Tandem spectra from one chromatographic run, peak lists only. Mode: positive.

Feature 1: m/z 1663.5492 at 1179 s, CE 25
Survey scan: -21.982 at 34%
- 81.0703:100
- 93.0700:31
- 95.0858:81
- 107.0858:36
- 109.1014:64
- 119.0855:24
- 121.1013:52
- 123.1166:51
- 135.1166:49
- 147.1161:22
- 149.1322:54
- 161.1322:26
- 163.1476:30
- 203.1799:18

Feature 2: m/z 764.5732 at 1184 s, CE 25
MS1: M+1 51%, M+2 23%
- 102.1279:100
- 623.5024:19

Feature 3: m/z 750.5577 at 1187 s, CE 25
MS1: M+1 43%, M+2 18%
- 88.1124:100
- 477.3577:2
- 575.5031:2

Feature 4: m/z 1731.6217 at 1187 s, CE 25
- 81.0703:100
- 93.0700:36
- 95.0858:95
- 105.0697:25
- 107.0857:50
- 109.1013:75
- 119.0855:22
- 121.1012:62
- 123.1166:44
- 135.1165:39
- 147.1164:21
- 149.1322:54
- 161.1320:24
- 163.1477:31

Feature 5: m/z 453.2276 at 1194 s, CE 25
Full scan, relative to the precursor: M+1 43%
- 89.0599:2
- 95.0857:3
- 102.1279:100
- 435.3314:4

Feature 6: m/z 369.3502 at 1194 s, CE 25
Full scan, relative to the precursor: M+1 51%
- 81.0704:13
- 83.0859:11
- 95.0856:20
- 97.1013:14
- 109.1011:27
- 121.1017:9
- 123.1171:9
- 135.1158:15
- 147.1166:21
- 149.1325:13
- 161.1325:32
- 175.1478:17
- 243.2118:9
- 369.3492:100

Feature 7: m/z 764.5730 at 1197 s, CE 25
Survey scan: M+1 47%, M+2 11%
- 102.1279:100
- 623.5023:17

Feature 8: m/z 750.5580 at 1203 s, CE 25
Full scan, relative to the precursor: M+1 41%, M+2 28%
- 88.1124:100
- 477.3542:3
- 575.5009:2

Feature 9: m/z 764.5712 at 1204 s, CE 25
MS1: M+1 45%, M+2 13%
- 102.1279:100
- 623.5026:19

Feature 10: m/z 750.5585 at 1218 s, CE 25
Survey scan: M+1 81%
- 88.1124:100
- 453.3601:2
- 477.3577:3

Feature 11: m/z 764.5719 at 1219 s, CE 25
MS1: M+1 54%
- 102.1279:100
- 623.5024:21

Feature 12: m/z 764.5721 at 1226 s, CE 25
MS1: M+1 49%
- 81.0703:2
- 95.0857:3
- 102.1279:100
- 109.1012:2
- 491.3677:2
- 575.5029:2
- 623.5024:23

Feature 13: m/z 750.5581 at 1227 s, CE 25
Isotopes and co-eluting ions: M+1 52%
- 88.1124:100
- 95.0858:3
- 102.1280:3
- 184.0735:3
- 453.3563:4
- 477.3578:4
- 575.5026:3

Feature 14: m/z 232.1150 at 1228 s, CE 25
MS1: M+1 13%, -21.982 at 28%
- 144.9927:1
- 232.1149:100

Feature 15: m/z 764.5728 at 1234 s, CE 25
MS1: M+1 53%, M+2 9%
- 95.0856:2
- 102.1279:100
- 109.1012:3
- 467.3754:3
- 491.3708:4
- 575.4960:3
- 623.5024:21

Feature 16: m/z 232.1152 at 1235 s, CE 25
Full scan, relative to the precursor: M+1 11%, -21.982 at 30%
- 232.0601:4
- 232.1148:100
- 232.1698:2

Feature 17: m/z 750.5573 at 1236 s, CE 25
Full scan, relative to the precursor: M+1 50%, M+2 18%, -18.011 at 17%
- 88.1124:100
- 95.0855:4
- 184.0728:4
- 216.9230:2
- 453.3533:3
- 477.3559:7
- 575.4985:4
- 577.5193:2

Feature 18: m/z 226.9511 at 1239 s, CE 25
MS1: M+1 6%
- 90.9770:100
- 158.9638:14

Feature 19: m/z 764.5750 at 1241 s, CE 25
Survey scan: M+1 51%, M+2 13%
- 81.0704:5
- 83.0859:3
- 91.0545:3
- 95.0858:4
- 102.1279:100
- 109.1013:4
- 131.0854:2
- 184.0726:5
- 239.2362:3
- 313.2722:4
- 467.3760:2
- 491.3663:4
- 575.5018:5
- 623.5023:63

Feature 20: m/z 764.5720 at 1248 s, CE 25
- 81.0702:3
- 91.0547:2
- 95.0859:5
- 102.1280:100
- 109.1012:4
- 184.0732:4
- 239.2362:2
- 288.9203:4
- 467.3727:3
- 491.3717:5
- 575.5047:5
- 623.5027:51

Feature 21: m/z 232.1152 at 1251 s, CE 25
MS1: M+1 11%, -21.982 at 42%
- 173.0803:1
- 232.1150:100

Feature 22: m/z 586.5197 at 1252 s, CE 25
- 95.0493:55
- 137.0957:30
- 184.0723:45
- 202.0328:28
- 264.2674:100
- 267.2097:98
- 313.2722:56
- 433.9014:27
- 474.3106:33
- 551.5001:57

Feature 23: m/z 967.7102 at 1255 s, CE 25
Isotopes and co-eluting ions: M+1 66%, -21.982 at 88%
- 88.1122:12
- 150.0742:4
- 184.0728:8
- 301.2211:13
- 314.1505:4
- 907.4717:5
- 967.7131:100

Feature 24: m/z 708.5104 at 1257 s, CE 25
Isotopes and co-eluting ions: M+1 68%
- 184.0728:17
- 301.2318:4
- 439.1997:8
- 495.2643:95
- 551.3270:100
- 571.8839:4
- 575.5015:6
- 607.3903:94
- 646.7270:4
- 663.4513:62

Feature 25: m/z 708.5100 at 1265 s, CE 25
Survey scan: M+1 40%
- 137.8263:2
- 184.0731:11
- 301.2231:4
- 435.3122:4
- 439.2005:7
- 495.2651:70
- 551.2300:3
- 551.3276:94
- 551.4276:3
- 575.5051:4
- 607.3903:100
- 607.5056:3
- 663.4523:70

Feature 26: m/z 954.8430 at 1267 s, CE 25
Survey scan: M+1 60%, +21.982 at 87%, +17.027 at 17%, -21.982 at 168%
- 102.1280:100
- 106.0812:46
- 184.0726:50
- 224.8679:40
- 301.2366:42
- 627.5341:48
- 656.5944:47

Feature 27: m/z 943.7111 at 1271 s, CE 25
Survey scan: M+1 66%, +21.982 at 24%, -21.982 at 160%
- 88.1125:15
- 89.1078:11
- 110.9406:5
- 121.1013:6
- 301.2182:12
- 450.0709:4
- 616.5010:8
- 642.5283:4
- 943.7146:100

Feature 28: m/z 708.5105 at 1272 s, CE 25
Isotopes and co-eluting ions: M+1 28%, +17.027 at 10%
- 176.8078:4
- 184.0723:8
- 191.8100:4
- 301.2230:10
- 304.2712:3
- 423.3085:3
- 439.2030:7
- 495.2654:67
- 515.3606:3
- 551.3275:92
- 551.5979:4
- 575.4991:7
- 607.3910:100
- 663.4527:89

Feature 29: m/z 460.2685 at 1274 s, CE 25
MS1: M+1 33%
- 119.0855:100
- 129.0547:5
- 135.0800:28
- 281.1379:5
- 299.1077:5
- 301.2336:13
- 313.2733:7
- 415.2124:10
- 425.3249:9

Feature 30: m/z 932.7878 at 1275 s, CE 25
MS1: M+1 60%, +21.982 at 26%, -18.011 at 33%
- 100.9262:25
- 102.1280:100
- 184.0738:22
- 219.1989:23
- 293.2100:47
- 300.1325:21
- 364.7797:24
- 448.3029:25
- 455.5226:23
- 505.9933:25
- 603.5444:40

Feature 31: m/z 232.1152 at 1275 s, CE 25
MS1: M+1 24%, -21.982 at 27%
- 110.9356:1
- 173.0806:2
- 232.1150:100

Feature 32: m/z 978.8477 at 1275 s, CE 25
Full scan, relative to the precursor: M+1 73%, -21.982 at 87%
- 102.1283:57
- 110.9452:36
- 234.7298:27
- 301.2147:100
- 606.0104:32
- 801.5936:30

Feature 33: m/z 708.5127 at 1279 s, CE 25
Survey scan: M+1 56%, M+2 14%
- 84.9828:3
- 184.0726:5
- 409.4075:3
- 435.3076:4
- 439.1996:10
- 495.2651:77
- 497.4579:3
- 551.3272:93
- 585.9689:3
- 607.3895:100
- 663.4532:66

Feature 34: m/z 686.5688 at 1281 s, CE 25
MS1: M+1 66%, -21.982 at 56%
- 144.8945:28
- 145.1013:30
- 184.0730:41
- 301.2278:82
- 341.3018:100
- 359.0298:29
- 361.0250:46
- 651.5251:28

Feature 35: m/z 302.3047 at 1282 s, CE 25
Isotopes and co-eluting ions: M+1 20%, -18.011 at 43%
- 85.9419:3
- 133.1002:3
- 302.3040:100

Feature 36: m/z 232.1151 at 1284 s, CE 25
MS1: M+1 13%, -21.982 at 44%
- 95.9767:1
- 232.1149:100

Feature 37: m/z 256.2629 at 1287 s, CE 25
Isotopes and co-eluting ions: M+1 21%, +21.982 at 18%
- 232.9268:6
- 250.9385:3
- 256.2627:100

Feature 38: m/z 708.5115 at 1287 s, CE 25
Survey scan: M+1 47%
- 110.9414:3
- 136.0134:3
- 184.0725:5
- 301.2152:10
- 306.3780:3
- 385.9113:3
- 439.2027:6
- 495.2650:67
- 551.3275:86
- 575.5035:6
- 607.3900:100
- 638.6100:3
- 663.3380:4
- 663.4542:63

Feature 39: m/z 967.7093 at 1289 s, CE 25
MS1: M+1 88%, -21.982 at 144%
- 211.9930:19
- 333.0403:16
- 513.7648:19
- 751.0930:19
- 959.9480:20
- 967.7193:100

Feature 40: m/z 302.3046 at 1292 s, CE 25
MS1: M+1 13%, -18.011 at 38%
- 301.2188:9
- 302.1422:7
- 302.2693:9
- 302.3044:100

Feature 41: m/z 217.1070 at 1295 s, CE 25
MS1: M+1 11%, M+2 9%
- 83.0496:3
- 89.0598:6
- 101.0601:6
- 110.9429:3
- 111.0441:27
- 129.0543:10
- 155.0700:55
- 159.1164:3
- 161.1325:3
- 173.0805:67
- 175.0759:3
- 199.0956:7
- 199.1464:3
- 217.1052:100

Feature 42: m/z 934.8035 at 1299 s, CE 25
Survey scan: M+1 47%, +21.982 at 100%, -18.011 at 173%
- 88.1127:34
- 95.0858:30
- 102.1276:100
- 171.1366:31
- 196.9838:32
- 275.8779:31
- 699.9142:34

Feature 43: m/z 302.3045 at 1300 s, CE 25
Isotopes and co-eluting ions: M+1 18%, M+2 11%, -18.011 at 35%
- 301.2032:3
- 301.2386:9
- 302.1400:9
- 302.2166:4
- 302.2677:14
- 302.3038:100

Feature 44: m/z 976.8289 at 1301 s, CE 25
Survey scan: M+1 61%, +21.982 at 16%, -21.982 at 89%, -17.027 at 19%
- 94.8562:35
- 102.1278:48
- 301.2087:100
- 320.2562:40

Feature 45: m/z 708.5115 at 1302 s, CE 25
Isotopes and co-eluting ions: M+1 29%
- 160.8257:5
- 229.1878:12
- 301.2416:6
- 328.7173:7
- 333.2593:7
- 435.3137:10
- 439.2010:10
- 495.2660:84
- 551.3271:100
- 575.5049:10
- 607.3898:92
- 663.4518:71

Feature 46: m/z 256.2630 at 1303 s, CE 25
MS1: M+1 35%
- 102.0914:3
- 232.9264:6
- 232.9939:2
- 250.9374:5
- 256.2627:100

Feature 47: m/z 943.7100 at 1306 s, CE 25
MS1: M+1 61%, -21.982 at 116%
- 88.1125:29
- 89.1078:21
- 301.2121:17
- 367.4077:15
- 385.1668:18
- 943.7238:100

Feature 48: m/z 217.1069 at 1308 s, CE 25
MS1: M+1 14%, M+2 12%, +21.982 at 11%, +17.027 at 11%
- 80.9483:3
- 83.0493:6
- 85.0650:3
- 89.0601:5
- 95.0864:2
- 101.0597:5
- 111.0441:27
- 129.0544:12
- 155.0699:50
- 161.1332:4
- 173.0806:58
- 199.0953:9
- 217.1054:100

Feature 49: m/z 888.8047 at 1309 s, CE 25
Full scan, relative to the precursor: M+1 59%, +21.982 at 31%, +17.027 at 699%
- 81.0703:35
- 95.0858:51
- 109.1007:45
- 121.1007:40
- 184.0730:40
- 301.2246:100
- 575.5009:96
- 589.5182:71
- 591.5239:97
- 601.5173:79
- 603.5301:41
- 615.5361:42
- 702.9785:38

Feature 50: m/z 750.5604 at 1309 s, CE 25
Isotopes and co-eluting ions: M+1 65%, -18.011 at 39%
- 88.1124:100
- 184.0734:11
- 477.3523:23
- 575.5042:11

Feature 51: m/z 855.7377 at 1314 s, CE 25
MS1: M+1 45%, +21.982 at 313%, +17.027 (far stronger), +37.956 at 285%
- 77.9548:3
- 178.0309:3
- 184.0729:5
- 236.7856:3
- 301.2296:11
- 551.5018:4
- 577.5170:6
- 599.5007:13
- 855.7372:100

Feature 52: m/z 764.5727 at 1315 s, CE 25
- 83.0859:3
- 91.0543:3
- 95.0859:4
- 102.1279:100
- 110.9391:3
- 117.0692:3
- 301.2080:5
- 301.2434:5
- 467.3673:6
- 491.3694:10
- 575.5009:7
- 623.3904:4
- 623.5027:43
- 739.9930:3

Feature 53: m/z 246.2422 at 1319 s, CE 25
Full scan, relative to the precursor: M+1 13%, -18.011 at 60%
- 154.9225:3
- 246.2424:100

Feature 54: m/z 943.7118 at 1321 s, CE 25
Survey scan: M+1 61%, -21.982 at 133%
- 88.1124:28
- 89.1076:20
- 94.9348:11
- 216.2202:11
- 301.2292:31
- 305.1823:13
- 391.7424:12
- 423.9748:11
- 531.2800:11
- 943.7146:100

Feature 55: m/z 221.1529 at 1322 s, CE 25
- 90.9769:100
- 145.1018:7
- 161.1329:11
- 221.1534:25

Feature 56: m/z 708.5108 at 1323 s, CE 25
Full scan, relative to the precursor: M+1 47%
- 301.2124:13
- 301.2487:13
- 467.0957:6
- 495.2651:82
- 551.3282:92
- 607.3890:100
- 663.4549:64

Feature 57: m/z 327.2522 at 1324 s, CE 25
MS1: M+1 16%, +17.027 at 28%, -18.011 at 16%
- 81.0704:31
- 83.0860:20
- 89.0602:43
- 95.0858:57
- 98.9847:45
- 109.1009:40
- 123.1167:23
- 127.1118:21
- 133.0858:34
- 135.1171:17
- 217.1947:29
- 271.2251:30
- 301.2140:50
- 327.2559:100

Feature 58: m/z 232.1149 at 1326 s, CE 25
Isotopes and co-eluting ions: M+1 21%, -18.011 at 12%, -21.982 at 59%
- 232.0590:5
- 232.0900:5
- 232.1148:100
- 232.1412:2
- 232.1691:8

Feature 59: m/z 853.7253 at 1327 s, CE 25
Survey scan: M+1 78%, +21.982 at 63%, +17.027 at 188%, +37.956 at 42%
- 83.0857:2
- 94.8559:4
- 184.0735:4
- 228.0848:2
- 228.1075:4
- 301.2293:3
- 321.7241:2
- 551.5038:4
- 575.5016:6
- 577.5237:2
- 580.5372:6
- 597.4830:12
- 834.4854:3
- 853.7243:100

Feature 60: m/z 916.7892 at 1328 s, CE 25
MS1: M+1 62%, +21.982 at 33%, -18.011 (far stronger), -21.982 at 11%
- 81.0704:79
- 88.1126:44
- 121.1012:45
- 277.2164:92
- 301.2449:79
- 319.0091:41
- 503.4569:41
- 577.5209:60
- 589.4852:99
- 599.4908:45
- 601.5197:66
- 603.5355:100
- 615.4960:89
- 617.5137:39

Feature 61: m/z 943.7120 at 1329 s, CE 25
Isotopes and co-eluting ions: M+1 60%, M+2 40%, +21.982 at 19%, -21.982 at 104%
- 88.1125:38
- 89.1077:26
- 227.1390:34
- 277.2175:13
- 295.3239:13
- 301.2230:26
- 400.9841:13
- 590.6115:13
- 943.7220:100

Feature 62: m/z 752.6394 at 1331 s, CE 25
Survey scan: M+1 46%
- 226.9380:82
- 301.2374:50
- 315.3744:41
- 345.0428:40
- 453.3630:52
- 479.3751:100
- 529.8121:37
- 577.5172:76

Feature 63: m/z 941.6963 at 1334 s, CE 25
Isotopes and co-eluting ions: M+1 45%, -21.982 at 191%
- 103.5345:17
- 277.8394:13
- 325.2855:13
- 941.6987:100

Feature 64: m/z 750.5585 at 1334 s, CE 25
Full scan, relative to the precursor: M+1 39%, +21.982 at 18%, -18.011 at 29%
- 87.6528:11
- 88.1124:100
- 89.7814:7
- 96.7166:7
- 156.7385:8
- 164.7488:7
- 231.3364:8
- 477.3589:21
- 575.5031:12

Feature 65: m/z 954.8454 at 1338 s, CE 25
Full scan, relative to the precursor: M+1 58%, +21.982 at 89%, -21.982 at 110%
- 102.1277:47
- 110.9417:35
- 228.1915:39
- 301.2341:100
- 410.2180:36
- 438.6654:37

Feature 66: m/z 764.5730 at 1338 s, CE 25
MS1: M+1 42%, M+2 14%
- 95.0861:4
- 102.1279:100
- 109.1007:4
- 180.9864:3
- 184.0730:4
- 205.9535:3
- 301.2316:9
- 313.2722:3
- 467.3744:8
- 491.1330:3
- 491.3690:10
- 575.5024:8
- 602.9484:3
- 623.5023:35

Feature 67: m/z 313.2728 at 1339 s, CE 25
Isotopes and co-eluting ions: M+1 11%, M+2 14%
- 79.9251:6
- 81.0703:10
- 83.0859:14
- 85.1019:10
- 89.0518:6
- 95.0858:15
- 97.1019:8
- 109.1017:10
- 110.9454:6
- 196.2164:7
- 217.1959:7
- 271.2255:12
- 313.2721:100

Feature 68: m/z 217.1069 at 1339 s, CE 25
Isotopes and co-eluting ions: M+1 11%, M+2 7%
- 80.9486:3
- 83.0493:3
- 85.0157:3
- 88.8635:3
- 89.0599:5
- 101.0092:3
- 101.0594:4
- 111.0441:26
- 129.0541:10
- 155.0700:50
- 161.1320:2
- 173.0805:56
- 199.0958:9
- 217.1055:100

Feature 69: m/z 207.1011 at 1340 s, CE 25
- 91.8669:26
- 105.0692:30
- 112.0348:31
- 119.0860:60
- 123.1158:36
- 133.1004:45
- 140.0216:33
- 161.0952:43
- 189.0901:58
- 189.1633:100
- 207.1001:64

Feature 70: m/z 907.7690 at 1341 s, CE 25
- 100.8606:4
- 157.1062:3
- 291.2079:3
- 301.2126:7
- 301.2488:5
- 327.2280:3
- 342.9961:3
- 412.9854:3
- 473.3933:3
- 521.6600:3
- 579.6476:4
- 603.5285:5
- 625.5115:10
- 907.7709:100

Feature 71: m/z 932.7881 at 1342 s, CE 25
- 102.1280:38
- 110.9398:36
- 124.9164:24
- 128.8285:20
- 301.2302:100
- 846.5461:23

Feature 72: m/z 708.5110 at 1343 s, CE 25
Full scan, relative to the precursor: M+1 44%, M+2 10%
- 97.1023:6
- 167.7954:6
- 229.8431:6
- 277.2978:5
- 292.9712:6
- 301.2294:7
- 316.1817:7
- 439.1943:7
- 495.2644:80
- 512.6586:6
- 551.3271:100
- 607.3898:77
- 663.4556:61
- 681.3205:7

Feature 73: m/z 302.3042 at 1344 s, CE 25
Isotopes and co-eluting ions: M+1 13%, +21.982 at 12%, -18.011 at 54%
- 186.1360:3
- 197.2153:3
- 216.8016:3
- 302.3039:100

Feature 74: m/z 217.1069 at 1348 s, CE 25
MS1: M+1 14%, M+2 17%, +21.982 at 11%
- 83.0492:5
- 89.0600:6
- 101.0604:6
- 111.0441:24
- 121.1009:4
- 129.0540:11
- 133.1009:4
- 143.0695:3
- 155.0700:61
- 173.0804:72
- 178.0710:3
- 197.2142:3
- 199.0962:7
- 217.1056:100

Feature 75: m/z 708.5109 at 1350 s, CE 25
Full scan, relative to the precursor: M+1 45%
- 144.0059:7
- 154.0603:8
- 210.9281:8
- 301.2397:30
- 439.2026:11
- 495.2660:70
- 551.3275:100
- 607.3911:97
- 663.4510:69

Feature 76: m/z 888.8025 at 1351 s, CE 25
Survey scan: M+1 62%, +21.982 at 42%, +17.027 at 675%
- 81.0698:36
- 95.0860:32
- 118.0404:28
- 184.0713:37
- 265.2517:38
- 323.0611:29
- 566.1644:41
- 575.4976:83
- 589.5107:100
- 591.5206:67
- 601.5187:85
- 635.2487:36
- 821.5466:34
- 836.3084:35

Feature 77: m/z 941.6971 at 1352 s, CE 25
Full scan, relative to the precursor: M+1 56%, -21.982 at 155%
- 279.8788:9
- 301.2366:21
- 581.1148:10
- 926.6622:12
- 941.7035:100

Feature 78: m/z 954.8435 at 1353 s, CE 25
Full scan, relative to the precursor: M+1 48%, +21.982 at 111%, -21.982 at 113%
- 77.0054:48
- 102.1277:100
- 112.8925:57
- 140.0650:52
- 228.9562:80
- 348.8866:58
- 363.1833:53
- 392.8547:53
- 475.4244:56
- 789.9450:71

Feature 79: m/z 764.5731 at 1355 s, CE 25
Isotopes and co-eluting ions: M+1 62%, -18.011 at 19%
- 95.0856:4
- 102.1279:100
- 109.1012:4
- 111.0795:3
- 122.1406:3
- 168.0538:3
- 229.1926:3
- 239.2343:3
- 465.3536:4
- 467.3705:6
- 491.3697:11
- 575.4973:8
- 581.4706:3
- 623.5032:32

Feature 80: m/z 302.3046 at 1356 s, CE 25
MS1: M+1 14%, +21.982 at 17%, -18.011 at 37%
- 277.2248:3
- 302.3040:100

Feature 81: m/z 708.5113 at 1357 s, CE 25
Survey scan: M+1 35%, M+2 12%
- 222.0803:7
- 229.8437:11
- 439.2015:10
- 481.3169:8
- 495.2661:76
- 526.6036:7
- 551.3281:100
- 575.4975:8
- 607.3906:98
- 663.4508:66

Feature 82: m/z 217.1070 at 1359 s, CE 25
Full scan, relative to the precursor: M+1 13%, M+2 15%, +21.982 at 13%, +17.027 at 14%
- 80.9481:4
- 89.0596:10
- 101.0598:6
- 111.0441:33
- 121.1010:6
- 129.0543:13
- 130.9843:3
- 133.1012:4
- 144.8970:4
- 155.0699:65
- 173.0804:71
- 199.0948:8
- 217.1054:100

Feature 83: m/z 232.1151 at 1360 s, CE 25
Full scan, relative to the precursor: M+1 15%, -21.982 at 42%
- 232.0898:5
- 232.1150:100
- 232.1402:5
- 232.1692:3

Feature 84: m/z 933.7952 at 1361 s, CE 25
- 102.1277:73
- 240.9704:57
- 283.0220:51
- 283.2804:53
- 301.2112:100
- 707.4714:52
- 751.6141:58

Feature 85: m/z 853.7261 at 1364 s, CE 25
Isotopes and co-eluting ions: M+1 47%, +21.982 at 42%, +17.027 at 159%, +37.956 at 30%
- 94.8558:3
- 116.0829:2
- 123.1158:2
- 184.0736:3
- 241.7818:2
- 301.2183:7
- 416.3667:2
- 441.8394:2
- 551.4982:3
- 575.5013:5
- 579.5303:4
- 582.0594:2
- 597.4845:11
- 853.7239:100

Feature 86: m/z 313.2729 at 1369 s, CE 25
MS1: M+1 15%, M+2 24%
- 81.0701:20
- 83.0856:11
- 85.1014:8
- 95.0857:20
- 97.1012:10
- 109.1013:15
- 111.1169:8
- 120.0735:6
- 137.1321:6
- 239.2364:8
- 240.7307:9
- 271.2257:16
- 301.2263:22
- 313.2720:100

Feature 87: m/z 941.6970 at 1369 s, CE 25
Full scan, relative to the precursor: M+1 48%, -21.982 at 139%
- 131.9462:15
- 178.8074:13
- 301.1984:28
- 301.2392:42
- 314.2643:13
- 345.3694:13
- 346.3707:15
- 392.7040:13
- 404.9275:14
- 435.8247:14
- 534.7017:15
- 941.7018:100

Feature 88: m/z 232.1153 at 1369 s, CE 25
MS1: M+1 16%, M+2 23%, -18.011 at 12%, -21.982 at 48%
- 173.0816:5
- 232.1150:100

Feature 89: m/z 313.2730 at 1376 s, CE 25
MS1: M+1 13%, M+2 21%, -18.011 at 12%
- 81.0701:17
- 83.0860:10
- 95.0858:17
- 97.1013:10
- 109.1011:12
- 111.1170:10
- 118.0086:7
- 123.1168:9
- 137.1315:6
- 144.9039:8
- 229.8451:10
- 271.2261:21
- 283.1741:7
- 313.2721:100

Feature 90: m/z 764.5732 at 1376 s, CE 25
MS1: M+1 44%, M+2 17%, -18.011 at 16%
- 81.0703:4
- 95.0861:4
- 102.1280:100
- 228.9661:7
- 301.2362:4
- 334.6520:3
- 459.0815:3
- 461.9775:3
- 467.3722:6
- 491.3711:14
- 575.5004:6
- 623.5029:29
- 646.5787:4
- 747.0159:3

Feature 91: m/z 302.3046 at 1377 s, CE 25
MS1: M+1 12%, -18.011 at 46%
- 79.9015:3
- 197.2196:3
- 209.7872:3
- 244.2010:3
- 299.9212:3
- 302.3040:100

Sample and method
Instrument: Thermo Q Exactive Plus Orbitrap
Study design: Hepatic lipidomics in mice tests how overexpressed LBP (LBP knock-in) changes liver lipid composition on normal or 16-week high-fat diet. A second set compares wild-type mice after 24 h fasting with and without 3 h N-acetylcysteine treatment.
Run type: pooled QC
Method: positive mode, reversed phase C18
This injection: material: Liver; chromatography: Reversed phase; ACQUITY UPLC CSH C18 (100 x 2.1mm,1.7um)
Title: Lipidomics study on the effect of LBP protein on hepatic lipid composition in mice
